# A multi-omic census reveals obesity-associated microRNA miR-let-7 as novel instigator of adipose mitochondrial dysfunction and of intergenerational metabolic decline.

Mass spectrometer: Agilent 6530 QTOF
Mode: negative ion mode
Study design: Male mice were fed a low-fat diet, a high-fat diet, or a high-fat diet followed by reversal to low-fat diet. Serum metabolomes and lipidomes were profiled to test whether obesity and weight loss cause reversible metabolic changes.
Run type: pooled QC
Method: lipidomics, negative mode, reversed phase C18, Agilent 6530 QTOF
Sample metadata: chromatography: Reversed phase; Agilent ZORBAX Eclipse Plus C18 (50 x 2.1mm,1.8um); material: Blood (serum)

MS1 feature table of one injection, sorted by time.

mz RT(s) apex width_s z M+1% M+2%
340.128 57 1.8e3 9 - - -
300.012 57 1.7e3 26 - - -
421.182 57 1.7e3 5 - - -
377.230 57 1.6e3 2 - - -
381.243 57 1.6e3 4 - - -
777.497 57 1.5e3 5 - - -
359.190 57 1.3e3 9 - - -
335.220 57 1.2e3 14 - - -
496.296 57 1.2e3 6 - - -
380.254 57 1.1e3 7 - - -
431.206 57 1.1e3 4 - - -
269.095 58 2.9e3 22 - - -
283.036 58 2.5e3 5 - - -
653.304 58 2.3e3 5 - - -
335.154 58 1.3e3 3 - - -
365.039 58 1.3e3 8 - - -
1071.659 58 1.3e3 3 - - -
674.417 58 1.2e3 3 - - -
630.389 58 2.5e3 6 - - -
753.190 58 2.5e3 6 - - -
450.267 58 2.4e3 6 - - -
283.037 58 2.3e3 8 - - -
818.339 58 2.1e3 11 1 39 -
209.009 58 1.7e3 15 - - -
737.352 58 1.7e3 3 - - -
509.292 58 1.6e3 7 - - -
824.358 58 1.4e3 12 - - -
900.344 58 1.4e3 10 1 50 -
138.026 58 1.3e3 7 - - -
534.292 58 1.1e3 7 - - -
570.323 59 2.1e3 7 - - -
733.470 59 1.6e3 7 - - -
499.268 59 1.6e3 4 - - -
571.328 59 1.3e3 9 - - -
220.934 59 1.1e3 6 - - -
336.186 59 2.3e3 7 - - -
340.133 59 1.5e3 5 - - -
329.021 59 1.3e3 13 - - -
646.360 59 1.1e3 6 - - -
297.091 59 1.1e3 4 - - -
151.003 60 2.4e3 12 - - -
172.035 60 2.4e3 11 - - -
419.276 60 1.8e3 7 - - -
195.997 60 1.6e3 7 - - -
495.301 60 1.2e3 4 - - -
239.128 60 1.2e3 7 - - -
818.459 60 1.1e3 6 - - -
291.197 60 3.3e3 3 - - -
235.173 60 2.6e3 5 - - -
563.333 60 2.3e3 7 - - -
209.158 60 2.1e3 6 - - -
645.375 60 1.7e3 3 - - -
573.340 60 1.6e3 11 - - -
506.272 60 1.6e3 7 - - -
352.214 60 1.4e3 5 - - -
186.043 60 1.3e3 19 - - -
533.287 60 1.3e3 4 - - -
217.167 60 1.2e3 10 - - -
475.223 61 2.4e3 7 - - -
555.324 61 1.7e3 8 - - -
212.102 61 1.6e3 6 - - -
298.250 61 1.5e3 12 - - -
451.274 61 1.5e3 8 - - -
1080.004 61 1.5e3 3 - - -
647.353 61 1.1e3 5 - - -
185.045 61 1.1e3 3 - - -
221.158 61 2.9e3 11 - - -
689.438 61 2.2e3 6 1 49 -
101.023 61 1.5e3 10 - - -
599.357 61 1.5e3 6 - - -
510.305 61 1.3e3 13 - - -
564.332 62 2.3e3 11 - - -
292.037 62 2.2e3 7 - - -
195.089 62 1.9e3 4 - - -
135.035 62 1.8e3 17 - - -
565.331 62 1.5e3 10 - - -
203.033 62 1.5e3 11 - - -
459.256 62 1.3e3 12 - - -
817.205 62 1.3e3 5 - - -
762.443 62 1.3e3 5 - - -
633.353 62 1.2e3 3 - - -
449.154 62 1.1e3 17 - - -
568.332 62 3.1e3 9 - - -
305.218 62 3.0e3 18 - - -
475.218 62 2.4e3 3 - - -
1203.677 62 1.9e3 9 - - -
314.984 62 1.4e3 32 - - -
1255.664 62 1.2e3 5 - - -
656.338 62 1.2e3 7 - - -
185.081 62 1.1e3 5 - - -
181.013 63 2.1e3 28 - - -
294.184 63 2.1e3 12 - - -
1019.610 63 1.3e3 10 1 73 -
763.472 63 1.2e3 5 1 71 -
787.534 63 1.1e3 4 - - -
1179.677 63 2.5e3 7 1 67 39
155.004 63 2.4e3 11 - - -
425.239 63 2.3e3 6 - - -
303.162 63 2.1e3 3 - - -
709.369 63 1.4e3 9 - - -
1617.005 63 1.2e3 4 1 104 -
221.024 64 2.3e3 9 - - -
566.340 64 2.1e3 4 - - -
128.038 64 1.5e3 24 - - -
603.623 64 1.5e3 3 - - -
1043.610 64 1.3e3 5 - - -
598.336 64 1.2e3 3 - - -
381.254 64 1.2e3 4 - - -
161.052 64 1.1e3 6 - - -
1261.680 64 1.1e3 11 - - -
1641.003 64 1.1e3 7 1 112 -
185.158 64 2.6e3 7 - - -
608.348 64 2.2e3 4 - - -
483.247 64 1.8e3 2 - - -
800.425 64 1.3e3 5 1 60 -
569.335 64 1.3e3 13 - - -
1227.680 64 1.2e3 8 - - -
561.312 64 1.1e3 8 - - -
529.319 65 2.7e3 7 - - -
737.343 65 2.4e3 8 1 42 -
645.407 65 2.0e3 8 - - -
718.413 65 1.8e3 4 - - -
1169.679 65 1.7e3 8 1 62 -
337.234 65 1.6e3 18 - - -
236.978 65 1.6e3 10 - - -
676.400 65 1.3e3 2 - - -
1204.680 65 1.2e3 8 - - -
407.245 65 1.2e3 4 - - -
566.347 65 3.0e3 5 - - -
760.340 65 2.8e3 10 1 40 -
583.297 65 2.1e3 7 - - -
766.357 65 1.9e3 11 1 40 -
321.221 66 2.5e3 5 - - -
121.035 66 1.7e3 59 - - -
369.216 66 1.3e3 3 - - -
379.244 66 1.2e3 7 - - -
202.036 66 1.1e3 7 - - -
280.106 66 1.1e3 6 - - -
291.202 67 3.3e3 25 - - -
351.220 67 2.6e3 7 - - -
353.209 67 1.6e3 9 - - -
567.347 67 1.6e3 2 - - -
219.007 67 1.5e3 13 - - -
530.318 67 1.5e3 6 - - -
311.173 67 1.2e3 6 - - -
157.125 67 1.2e3 35 - - -
158.941 67 1.2e3 17 - - -
195.999 67 1.2e3 3 - - -
557.335 67 2.7e3 6 - - -
756.398 67 2.5e3 5 1 44 -
195.087 67 2.2e3 13 - - -
421.160 67 1.8e3 9 - - -
220.086 67 1.5e3 8 - - -
239.131 67 1.4e3 8 - - -
212.103 67 1.1e3 15 - - -
397.234 67 1.1e3 17 - - -
292.202 67 1.1e3 6 - - -
309.180 68 2.9e3 17 - - -
674.394 68 2.6e3 7 - - -
528.302 68 2.6e3 4 - - -
172.035 68 1.9e3 16 - - -
519.295 68 1.9e3 7 - - -
730.417 68 1.6e3 9 - - -
632.378 68 1.4e3 8 - - -
381.244 68 1.3e3 2 - - -
422.140 68 1.2e3 7 - - -
599.330 68 2.4e3 5 - - -
283.035 68 2.3e3 5 - - -
612.326 68 1.5e3 13 - - -
233.027 68 1.4e3 2 - - -
559.295 69 2.2e3 9 - - -
133.037 69 1.5e3 18 - - -
387.190 69 1.4e3 5 - - -
294.188 69 1.4e3 4 - - -
209.011 69 1.3e3 7 - - -
157.088 69 1.2e3 10 - - -
606.366 69 2.5e3 11 - - -
646.397 69 1.3e3 8 - - -
183.012 69 1.2e3 4 - - -
1155.677 69 1.2e3 8 1 51 -
687.395 69 1.1e3 6 - - -
511.314 70 1.7e3 8 - - -
568.341 70 1.4e3 3 - - -
734.324 70 1.2e3 10 - - -
995.608 70 1.2e3 11 - - -
220.934 70 1.1e3 14 - - -
242.976 70 1.3e3 27 - - -
652.347 70 1.1e3 4 - - -
601.377 71 2.5e3 8 - - -
1207.669 71 2.3e3 5 - - -
227.205 71 1.7e3 22 - - -
609.334 71 1.7e3 10 - - -
592.308 71 1.5e3 7 - - -
540.335 71 3.1e3 8 1 42 -
631.385 71 2.5e3 6 - - -
1213.682 71 2.3e3 7 1 75 32
435.255 71 1.8e3 9 - - -
532.306 71 1.8e3 11 1 38 -
249.981 71 1.8e3 8 - - -
761.453 71 1.2e3 10 1 75 -
173.083 71 1.2e3 19 - - -
1289.670 71 1.1e3 6 1 76 -
540.331 72 3.3e3 8 - - -
652.335 72 1.5e3 4 - - -
599.337 72 1.4e3 3 - - -
473.257 72 1.2e3 8 - - -
1627.008 72 1.2e3 5 1 88 67
558.347 72 2.6e3 9 - - -
236.975 72 1.8e3 15 - - -
441.264 72 1.8e3 5 - - -
1208.668 72 1.5e3 5 - - -
502.297 73 3.2e3 9 1 35 -
475.231 73 2.0e3 6 - - -
441.271 73 1.9e3 5 - - -
1571.018 73 1.6e3 5 1 69 37
515.274 73 1.5e3 4 - - -
250.014 73 1.2e3 7 - - -
217.167 73 1.2e3 2 - - -
753.192 73 1.1e3 10 - - -
240.980 73 2.5e3 21 - - -
794.342 73 2.3e3 10 1 37 -
719.362 73 1.8e3 7 1 36 -
294.184 73 1.5e3 11 - - -
1100.695 73 1.3e3 8 - - -
467.286 73 1.3e3 8 - - -
588.353 73 1.2e3 5 - - -
447.206 73 1.2e3 18 - - -
1157.695 74 1.6e3 10 1 63 -
138.024 74 1.5e3 16 - - -
585.347 74 1.1e3 5 - - -
335.217 74 1.1e3 4 - - -
947.610 74 1.7e3 4 1 47 -
876.342 74 1.4e3 10 - - -
352.217 75 1.6e3 24 - - -
800.364 75 1.5e3 10 1 58 -
616.294 75 1.1e3 3 - - -
587.356 75 2.7e3 6 - - -
317.177 75 1.3e3 7 - - -
413.277 75 1.2e3 3 - - -
390.290 75 1.2e3 7 - - -
686.371 76 2.1e3 5 - - -
401.143 76 1.6e3 9 - - -
687.384 76 1.4e3 5 - - -
217.127 76 2.1e3 5 - - -
171.101 76 2.0e3 10 - - -
319.231 76 1.9e3 2 - - -
431.235 76 1.9e3 8 - - -
397.240 76 1.6e3 8 - - -
282.255 76 1.2e3 24 - - -
155.006 76 2.5e3 37 - - -
197.054 76 2.2e3 35 - - -
387.206 76 2.0e3 5 - - -
247.175 76 1.4e3 8 - - -
377.231 76 1.3e3 10 - - -
469.269 76 1.3e3 2 - - -
512.330 76 1.1e3 11 - - -
305.214 77 3.1e3 16 - - -
457.284 77 1.6e3 4 - - -
365.270 77 1.5e3 4 - - -
219.003 77 1.4e3 6 - - -
239.127 77 1.3e3 4 - - -
269.131 77 1.1e3 9 - - -
292.034 77 2.7e3 9 - - -
717.422 77 1.5e3 12 - - -
413.272 77 1.4e3 3 - - -
306.179 77 1.3e3 3 - - -
209.008 78 1.7e3 43 - - -
211.174 78 3.0e3 6 1 21 -
598.373 78 2.0e3 6 1 45 -
526.299 78 1.8e3 8 - - -
678.337 78 1.1e3 7 - - -
363.182 79 2.3e3 4 - - -
253.038 79 1.6e3 12 - - -
558.338 79 1.6e3 5 - - -
225.064 79 1.5e3 2 - - -
826.373 79 2.3e3 9 1 50 -
820.361 79 2.0e3 3 - - -
1183.710 79 1.8e3 6 1 69 -
640.381 79 1.4e3 7 - - -
514.326 79 1.3e3 8 - - -
610.367 79 1.3e3 11 - - -
267.096 79 1.2e3 5 - - -
638.342 79 1.2e3 5 - - -
422.140 79 1.1e3 7 - - -
902.357 80 1.7e3 9 1 50 -
165.045 80 1.1e3 3 - - -
367.234 80 2.9e3 8 1 34 -
225.008 80 2.6e3 15 - - -
269.092 80 2.0e3 15 - - -
569.346 80 1.8e3 5 - - -
664.384 80 1.6e3 8 1 40 -
417.243 80 1.3e3 6 - - -
565.191 80 1.1e3 6 - - -
221.018 81 1.8e3 5 - - -
300.013 81 1.6e3 26 - - -
381.256 81 1.3e3 14 - - -
820.358 81 1.8e3 6 1 51 -
381.264 81 1.5e3 7 - - -
337.239 81 1.5e3 4 - - -
366.237 81 1.2e3 4 - - -
227.205 82 1.7e3 18 - - -
321.006 82 1.2e3 27 - - -
401.198 82 3.3e3 4 - - -
673.395 82 2.1e3 9 1 53 -
483.195 82 1.3e3 4 - - -
373.165 83 1.1e3 4 - - -
470.299 83 1.4e3 10 - - -
673.400 84 1.9e3 10 - - -
253.033 84 1.6e3 7 - - -
217.126 84 2.2e3 4 - - -
560.302 84 2.1e3 6 1 38 -
219.007 85 1.5e3 12 - - -
629.199 85 1.1e3 3 - - -
203.028 85 1.1e3 2 - - -
469.301 86 3.3e3 10 - - -
415.309 86 2.1e3 46 - - -
221.026 87 2.1e3 4 - - -
543.340 87 1.3e3 6 - - -
454.268 87 2.5e3 6 - - -
359.004 87 1.5e3 17 - - -
425.273 88 2.0e3 12 1 38 -
203.034 88 1.2e3 10 - - -
536.268 88 1.9e3 8 - - -
255.015 88 1.2e3 30 - - -
277.188 89 1.6e3 37 - - -
171.101 89 1.5e3 4 - - -
590.241 89 1.1e3 5 - - -
337.229 89 1.3e3 4 - - -
630.377 90 2.3e3 15 1 44 17
341.115 90 2.0e3 23 - - -
171.104 90 1.6e3 10 - - -
629.368 90 2.4e3 27 - - -
557.339 91 1.2e3 10 - - -
511.366 91 2.4e3 6 - - -
389.197 91 1.8e3 14 - - -
397.234 91 1.1e3 13 - - -
387.277 92 2.4e3 7 1 35 -
607.382 92 2.2e3 9 - - -
240.981 92 1.3e3 20 - - -
436.286 93 1.6e3 5 - - -
305.220 93 1.4e3 11 - - -
586.350 93 1.2e3 13 - - -
309.181 94 2.5e3 21 - - -
401.142 94 1.4e3 5 - - -
397.230 95 1.6e3 17 - - -
269.093 95 1.1e3 5 - - -
423.156 95 1.6e3 12 - - -
221.019 95 1.5e3 7 - - -
217.126 96 2.3e3 9 - - -
331.193 96 2.2e3 5 1 22 -
566.383 96 1.9e3 7 - - -
292.029 96 1.2e3 4 - - -
159.980 97 2.4e3 22 - - -
422.145 97 1.4e3 13 - - -
253.143 97 1.1e3 9 - - -
382.299 97 1.4e3 6 - - -
585.348 98 2.4e3 13 - - -
197.967 98 2.2e3 22 - - -
539.001 98 1.6e3 20 - - -
337.229 98 1.2e3 3 - - -
361.163 98 1.1e3 6 - - -
541.323 98 2.0e3 3 1 56 -
379.249 98 1.1e3 9 - - -
541.321 99 1.9e3 16 - - -
213.190 99 1.8e3 6 - - -
195.089 99 1.5e3 4 - - -
292.036 99 1.4e3 5 - - -
594.375 99 1.2e3 7 - - -
746.396 99 1.1e3 4 - - -
227.203 100 1.7e3 8 - - -
401.137 100 1.4e3 5 - - -
180.977 100 1.1e3 35 - - -
174.006 100 2.5e3 24 - - -
792.857 100 1.4e3 5 - - -
520.914 100 1.3e3 5 - - -
656.892 100 1.2e3 5 - - -
665.384 100 1.2e3 5 - - -
417.322 101 1.2e3 18 - - -
337.223 101 1.2e3 6 - - -
389.293 102 3.0e3 70 - - -
146.976 102 1.2e3 12 - - -
130.948 102 1.4e3 21 - - -
454.121 103 1.4e3 22 - - -
374.997 103 2.6e3 98 - - -
423.275 104 1.9e3 8 - - -
376.108 104 1.7e3 4 - - -
407.319 104 1.1e3 4 - - -
217.126 105 2.5e3 16 - - -
309.178 105 2.2e3 6 - - -
132.871 105 1.6e3 25 - - -
423.151 105 1.5e3 18 - - -
687.409 105 1.1e3 2 1 60 -
334.080 105 1.1e3 31 - - -
627.020 106 1.7e3 26 - - -
282.256 106 1.3e3 34 - - -
376.104 106 1.7e3 3 - - -
202.036 106 1.2e3 9 - - -
341.115 107 2.3e3 20 - - -
197.052 107 1.4e3 3 - - -
227.207 107 1.3e3 5 - - -
